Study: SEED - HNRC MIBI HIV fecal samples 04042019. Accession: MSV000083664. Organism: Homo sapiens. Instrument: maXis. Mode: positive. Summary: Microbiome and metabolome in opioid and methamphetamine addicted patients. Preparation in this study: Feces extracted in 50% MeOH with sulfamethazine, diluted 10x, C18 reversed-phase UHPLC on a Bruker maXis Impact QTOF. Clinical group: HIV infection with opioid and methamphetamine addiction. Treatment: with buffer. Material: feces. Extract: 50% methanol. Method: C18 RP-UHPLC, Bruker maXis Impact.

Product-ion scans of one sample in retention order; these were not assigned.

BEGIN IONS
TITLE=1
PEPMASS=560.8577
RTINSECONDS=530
560.8594 100
558.3470 8
458.7813 6
459.2874 5
177.1129 5
558.8440 5
END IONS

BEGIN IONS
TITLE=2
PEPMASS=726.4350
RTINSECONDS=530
726.4335 100
233.1897 4
451.2321 3
277.2184 3
147.0802 2
407.2058 2
121.0674 1
723.9506 1
165.0933 1
495.2731 1
END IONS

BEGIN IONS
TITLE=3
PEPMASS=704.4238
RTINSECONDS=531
704.4222 100
277.2181 4
233.1906 4
702.4511 2
121.0662 2
165.0925 2
133.0874 2
451.2310 2
407.2043 2
495.2584 1
END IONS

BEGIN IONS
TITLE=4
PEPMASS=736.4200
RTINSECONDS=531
736.4197 100
704.4229 12
704.9263 9
233.1908 7
705.4278 5
713.4443 3
733.9235 3
669.4232 3
277.2148 3
734.4323 3
END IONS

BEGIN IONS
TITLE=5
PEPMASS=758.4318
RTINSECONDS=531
758.4346 100
726.4370 26
726.9366 19
133.0884 8
727.4370 7
756.4443 7
277.2158 6
713.4446 6
756.4841 6
233.1922 5
END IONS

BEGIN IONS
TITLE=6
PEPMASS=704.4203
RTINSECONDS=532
704.4213 100
233.1923 5
451.2245 4
121.0655 3
277.2159 2
89.0601 2
407.2045 2
363.1762 1
495.2583 1
147.0835 1
END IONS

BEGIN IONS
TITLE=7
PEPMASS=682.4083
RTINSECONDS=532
682.4081 100
233.1908 4
277.2177 2
407.2046 2
451.2291 2
121.0680 2
495.2617 2
363.1809 1
679.9307 1
234.1921 1
END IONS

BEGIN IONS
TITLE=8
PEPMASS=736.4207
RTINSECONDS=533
736.4186 100
704.4196 28
704.9199 13
705.4263 10
692.3902 8
277.2185 6
705.9119 6
734.4233 6
713.4518 5
233.1898 5
END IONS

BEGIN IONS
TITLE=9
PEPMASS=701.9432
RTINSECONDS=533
407.2013 100
277.2147 85
233.1926 81
165.0941 78
451.2270 57
177.1292 44
306.2828 43
191.1080 42
700.3724 40
147.0842 39
END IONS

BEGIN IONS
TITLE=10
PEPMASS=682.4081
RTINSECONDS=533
682.4086 100
233.1918 4
451.2315 2
680.4312 2
277.2154 2
165.0929 1
363.1769 1
407.1996 1
669.4272 1
121.0662 1
END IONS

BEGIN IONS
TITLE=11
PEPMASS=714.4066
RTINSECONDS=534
714.4061 100
682.4105 17
682.9047 12
683.4083 7
625.3984 4
147.0812 4
712.4212 3
581.3685 3
233.1935 3
711.9102 3
END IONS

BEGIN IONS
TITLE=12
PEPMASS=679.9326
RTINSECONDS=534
451.2364 100
121.0682 95
495.2596 80
407.2043 70
233.1899 69
277.2149 68
163.1481 41
677.4460 38
93.0706 37
363.1730 37
END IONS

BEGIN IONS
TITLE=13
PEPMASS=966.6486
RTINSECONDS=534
966.6484 100
254.2125 2
255.2185 1
298.2358 1
946.6836 1
945.6655 1
END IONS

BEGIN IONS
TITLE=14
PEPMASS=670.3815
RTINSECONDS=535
670.3819 100
233.1898 4
121.0672 3
639.3913 3
277.2178 3
625.3972 3
638.3833 3
638.8813 3
537.3422 3
581.3703 2
END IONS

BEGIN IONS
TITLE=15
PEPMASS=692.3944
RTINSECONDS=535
692.3949 100
660.3920 13
277.2185 10
660.8939 9
669.4188 5
661.4087 4
233.1906 4
625.3943 3
355.2635 3
690.3823 2
END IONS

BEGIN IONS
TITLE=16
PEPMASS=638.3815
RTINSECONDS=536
638.3823 100
233.1899 3
277.2199 2
451.2277 2
147.0812 1
407.1993 1
495.2571 1
121.0664 1
363.1777 1
165.0934 1
END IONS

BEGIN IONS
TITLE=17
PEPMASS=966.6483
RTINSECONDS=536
966.6482 100
254.2120 2
255.2185 2
945.6608 2
962.6305 1
963.6150 1
638.3766 1
243.1208 1
946.6699 1
763.4946 1
END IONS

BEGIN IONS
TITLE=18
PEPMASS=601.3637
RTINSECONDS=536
601.3616 100
598.4474 6
233.1922 5
277.2159 5
121.0666 4
184.8894 4
599.4517 3
165.0928 3
END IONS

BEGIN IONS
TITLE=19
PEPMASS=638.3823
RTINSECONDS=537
638.3818 100
233.1890 2
121.0673 2
451.2293 2
277.2164 2
407.2018 2
581.3569 1
165.0935 1
635.1498 1
625.3962 1
END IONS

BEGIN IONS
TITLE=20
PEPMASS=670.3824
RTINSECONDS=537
670.3811 100
638.3858 11
638.8912 5
625.3947 5
639.3857 4
581.3645 4
233.1903 4
277.2185 3
407.2008 2
177.1131 2
END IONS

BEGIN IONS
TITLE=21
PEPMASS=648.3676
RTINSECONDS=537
648.3680 100
616.3709 6
625.3864 5
233.1914 4
581.3634 4
277.2153 4
616.8765 4
646.3647 3
493.3141 2
147.0801 2
END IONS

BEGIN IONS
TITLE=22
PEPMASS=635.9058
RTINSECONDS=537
233.1919 100
633.1483 75
634.1467 65
407.2045 41
121.0654 36
271.1514 29
277.2195 25
451.2325 25
165.0893 23
225.1292 23
END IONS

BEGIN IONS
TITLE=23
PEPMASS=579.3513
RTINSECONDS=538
579.3498 100
121.0672 6
184.8879 6
277.2154 6
354.0712 5
244.8425 4
81.0718 4
149.1390 3
END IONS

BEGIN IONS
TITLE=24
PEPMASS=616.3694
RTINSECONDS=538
616.3681 100
540.0065 8
477.9867 5
233.1918 3
455.9832 2
558.0143 2
277.2193 2
393.9701 2
475.9908 2
121.0660 2
END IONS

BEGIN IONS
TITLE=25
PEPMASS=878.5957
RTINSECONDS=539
878.5961 100
254.2132 1
255.2149 1
858.6077 1
857.6298 1
END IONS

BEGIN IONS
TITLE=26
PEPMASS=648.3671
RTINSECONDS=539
648.3663 100
616.3673 9
233.1915 6
616.8737 5
625.3936 4
277.2167 3
581.3699 3
646.3622 2
617.8760 2
493.3221 2
END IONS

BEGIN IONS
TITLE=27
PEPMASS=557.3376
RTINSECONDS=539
557.3352 100
277.2175 8
END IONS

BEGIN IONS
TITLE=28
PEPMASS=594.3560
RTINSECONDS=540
594.3558 100
233.1905 2
121.0663 2
277.2190 2
581.3619 1
537.3383 1
451.2319 1
242.8497 1
407.2079 1
538.2946 1
END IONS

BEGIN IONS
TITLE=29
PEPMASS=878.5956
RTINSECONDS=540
878.5970 100
254.2138 2
298.2296 1
875.5815 1
874.5732 1
536.4897 1
255.2192 1
857.6191 1
END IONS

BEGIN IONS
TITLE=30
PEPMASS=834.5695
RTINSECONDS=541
834.5698 100
254.2145 1
255.2190 1
END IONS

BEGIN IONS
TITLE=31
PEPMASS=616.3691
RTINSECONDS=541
616.3697 100
540.0063 22
393.9718 10
477.9880 10
331.9563 7
558.0217 6
455.9853 6
457.9818 5
337.2377 4
475.9903 4
END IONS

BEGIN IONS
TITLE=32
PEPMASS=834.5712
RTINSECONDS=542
834.5701 100
254.2126 1
255.2144 1
END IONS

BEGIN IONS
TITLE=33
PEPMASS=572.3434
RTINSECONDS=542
572.3422 100
537.3425 2
233.1924 2
165.0914 1
569.4084 1
519.3347 1
346.7931 1
135.0801 1
184.8912 1
557.4561 1
END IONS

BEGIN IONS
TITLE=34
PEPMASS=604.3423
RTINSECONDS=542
604.3416 100
572.3461 5
233.1903 4
581.3649 3
573.3542 3
407.2060 3
165.0922 2
572.8531 2
147.0800 2
END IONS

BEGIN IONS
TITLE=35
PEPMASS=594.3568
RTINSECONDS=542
594.3560 100
537.3361 4
561.3987 3
121.0696 3
128.9516 3
184.8910 3
147.0793 3
END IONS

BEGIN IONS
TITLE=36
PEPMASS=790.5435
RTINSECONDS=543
790.5435 100
254.2118 1
END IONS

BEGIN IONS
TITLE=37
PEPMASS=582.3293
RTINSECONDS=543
582.3278 100
233.1889 7
537.3427 6
493.3124 6
449.2808 3
519.3281 3
184.8899 3
563.3607 2
END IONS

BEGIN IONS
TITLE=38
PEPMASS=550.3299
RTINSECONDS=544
550.3302 100
142.9413 3
537.3408 3
268.3060 3
END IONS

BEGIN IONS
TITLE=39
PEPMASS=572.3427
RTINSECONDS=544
572.3415 100
164.9221 7
109.1022 6
165.0929 4
80.9501 4
105.0703 4
555.4327 4
171.1045 4
95.0883 4
END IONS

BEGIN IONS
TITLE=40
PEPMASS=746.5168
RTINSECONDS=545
746.5175 100
255.2173 1
END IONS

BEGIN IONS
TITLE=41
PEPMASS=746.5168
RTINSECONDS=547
746.5172 100
493.3126 1
END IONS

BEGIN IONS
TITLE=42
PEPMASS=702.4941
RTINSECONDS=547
702.4916 100
449.2835 1
431.2722 1
END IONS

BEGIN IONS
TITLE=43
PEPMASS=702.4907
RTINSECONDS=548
702.4910 100
449.2883 1
END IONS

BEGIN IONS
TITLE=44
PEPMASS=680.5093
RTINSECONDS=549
254.2138 100
498.3453 33
255.2152 26
298.2394 18
142.9398 11
499.3427 11
149.1320 7
680.5021 7
677.5237 6
128.9538 6
END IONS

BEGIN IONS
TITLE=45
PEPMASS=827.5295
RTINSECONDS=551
827.5295 100
566.5501 8
142.9479 3
144.0780 3
END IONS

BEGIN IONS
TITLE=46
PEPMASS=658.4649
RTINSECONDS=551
658.4653 100
405.2689 1
387.2517 1
END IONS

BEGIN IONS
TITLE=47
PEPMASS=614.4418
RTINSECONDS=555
614.4396 100
614.3450 2
END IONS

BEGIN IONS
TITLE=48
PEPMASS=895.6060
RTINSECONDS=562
895.6110 100
681.3713 6
161.1343 5
623.3940 5
END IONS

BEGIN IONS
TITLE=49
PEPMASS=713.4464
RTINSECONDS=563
713.4424 100
711.4825 6
536.5095 5
710.1710 4
284.8114 3
END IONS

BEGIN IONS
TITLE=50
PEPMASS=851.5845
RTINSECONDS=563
851.5838 100
227.1993 2
228.2037 2
400.7369 1
END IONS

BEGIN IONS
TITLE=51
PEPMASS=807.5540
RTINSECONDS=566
807.5583 100
805.5920 2
227.1999 1
804.4883 1
242.8477 1
344.7644 1
END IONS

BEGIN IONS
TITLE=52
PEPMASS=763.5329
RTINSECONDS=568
763.5329 100
227.2016 2
184.0757 1
228.2046 1
599.4764 1
645.5409 1
761.5446 1
END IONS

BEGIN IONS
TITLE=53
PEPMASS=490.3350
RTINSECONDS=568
490.3368 100
208.0447 15
90.9791 8
187.0332 5
381.1940 5
END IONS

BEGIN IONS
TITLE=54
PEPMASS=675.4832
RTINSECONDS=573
675.4804 100
357.2800 5
358.2823 1
247.1657 1
672.4108 1
672.5121 1
672.5612 1
265.2558 1
END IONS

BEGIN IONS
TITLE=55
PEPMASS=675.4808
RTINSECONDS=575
675.4803 100
357.2810 7
184.8936 3
358.2877 3
672.4299 2
339.2656 2
342.7723 1
142.9424 1
673.5109 1
198.8660 1
END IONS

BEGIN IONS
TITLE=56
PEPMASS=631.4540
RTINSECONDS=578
631.4530 100
628.3956 6
285.0059 5
223.0669 4
184.8913 4
355.0650 3
341.0225 3
END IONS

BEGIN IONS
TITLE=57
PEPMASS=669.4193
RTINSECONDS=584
669.4176 100
284.8144 2
73.1062 1
361.2436 1
END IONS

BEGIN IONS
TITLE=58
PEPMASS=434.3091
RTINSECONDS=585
434.3099 100
151.0777 5
END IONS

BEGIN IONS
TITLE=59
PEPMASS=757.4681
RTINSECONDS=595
757.4738 100
447.7157 3
226.9571 3
END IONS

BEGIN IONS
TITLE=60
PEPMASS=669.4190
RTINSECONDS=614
669.4185 100
216.9224 2
80.9500 1
218.9224 1
END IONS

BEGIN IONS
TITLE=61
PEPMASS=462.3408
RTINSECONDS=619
462.3411 100
184.8896 8
460.3310 8
195.0338 4
END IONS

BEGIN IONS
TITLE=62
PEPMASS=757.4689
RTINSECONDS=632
757.4716 100
474.3327 5
216.9216 4
218.9183 4
754.2604 3
END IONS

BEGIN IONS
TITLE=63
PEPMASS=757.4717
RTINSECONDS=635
757.4699 100
474.3404 10
216.9239 4
END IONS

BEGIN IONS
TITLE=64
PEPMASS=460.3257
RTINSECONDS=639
460.3239 100
194.0277 13
195.0353 10
90.9794 8
80.9494 6
158.9665 5
458.3192 4
184.8880 3
END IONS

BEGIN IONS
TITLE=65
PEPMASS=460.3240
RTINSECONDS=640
460.3253 100
194.0263 15
90.9771 9
158.9707 7
195.0353 6
405.2661 3
END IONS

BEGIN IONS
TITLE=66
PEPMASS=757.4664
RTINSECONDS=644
757.4711 100
474.3429 9
216.9230 6
END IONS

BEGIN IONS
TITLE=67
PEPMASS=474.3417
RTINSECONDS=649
474.3411 100
208.0443 15
471.3275 10
472.3356 6
209.0487 5
184.8909 4
END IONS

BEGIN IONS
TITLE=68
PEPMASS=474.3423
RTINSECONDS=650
474.3407 100
208.0451 11
471.3336 10
209.0502 5
158.9655 3
END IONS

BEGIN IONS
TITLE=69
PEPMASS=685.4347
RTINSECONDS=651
685.4360 100
END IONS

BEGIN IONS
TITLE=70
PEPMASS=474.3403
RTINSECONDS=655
474.3404 100
208.0442 12
209.0502 7
210.0536 1
471.3300 1
END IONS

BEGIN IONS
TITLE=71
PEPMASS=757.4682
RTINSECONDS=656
757.4712 100
753.7720 4
474.3419 4
754.8541 3
158.9669 2
226.9554 2
754.0074 2
END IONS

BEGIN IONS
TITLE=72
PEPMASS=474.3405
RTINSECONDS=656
474.3404 100
208.0433 15
209.0504 7
210.0529 1
472.3368 1
END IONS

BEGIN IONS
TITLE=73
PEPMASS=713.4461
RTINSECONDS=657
713.4437 100
226.9527 3
END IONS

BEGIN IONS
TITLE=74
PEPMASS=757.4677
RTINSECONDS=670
757.4697 100
226.9491 6
216.9246 4
474.3500 4
753.7830 3
END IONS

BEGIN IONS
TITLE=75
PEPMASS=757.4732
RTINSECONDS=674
757.4721 100
226.9534 8
END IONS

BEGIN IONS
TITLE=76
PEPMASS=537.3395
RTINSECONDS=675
537.3399 100
282.2807 25
283.2813 6
299.3066 5
281.2946 2
300.3089 2
287.1472 1
90.9776 1
256.2624 1
184.8909 1
END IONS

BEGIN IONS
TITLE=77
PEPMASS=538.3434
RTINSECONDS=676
282.2807 100
538.3442 34
299.3058 22
283.2833 21
281.2972 17
300.3110 3
284.2892 2
301.3159 2
254.2498 1
310.3067 1
END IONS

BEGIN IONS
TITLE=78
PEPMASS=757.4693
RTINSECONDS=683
757.4697 100
216.9274 4
158.9679 3
218.9234 3
560.5272 3
END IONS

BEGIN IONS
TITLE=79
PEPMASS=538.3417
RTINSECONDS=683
282.2800 100
538.3446 40
299.3053 19
283.2861 14
281.2968 13
300.3107 4
284.2898 3
END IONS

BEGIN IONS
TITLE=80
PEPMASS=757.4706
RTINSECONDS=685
757.4691 100
226.9534 4
END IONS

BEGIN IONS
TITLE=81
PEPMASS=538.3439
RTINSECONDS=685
282.2808 100
538.3430 70
299.3052 21
283.2832 20
281.2963 18
300.3088 5
284.2877 3
199.0981 2
156.0787 2
499.2667 1
END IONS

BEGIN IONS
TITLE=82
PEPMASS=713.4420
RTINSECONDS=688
713.4457 100
226.9523 2
END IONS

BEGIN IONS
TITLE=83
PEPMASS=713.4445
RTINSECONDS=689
713.4457 100
710.1749 1
END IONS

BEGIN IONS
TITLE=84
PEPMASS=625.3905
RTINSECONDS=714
625.3928 100
622.0276 69
623.0319 18
540.0053 7
477.9925 3
558.0114 3
475.9839 3
393.9725 2
541.0076 2
413.9803 1
END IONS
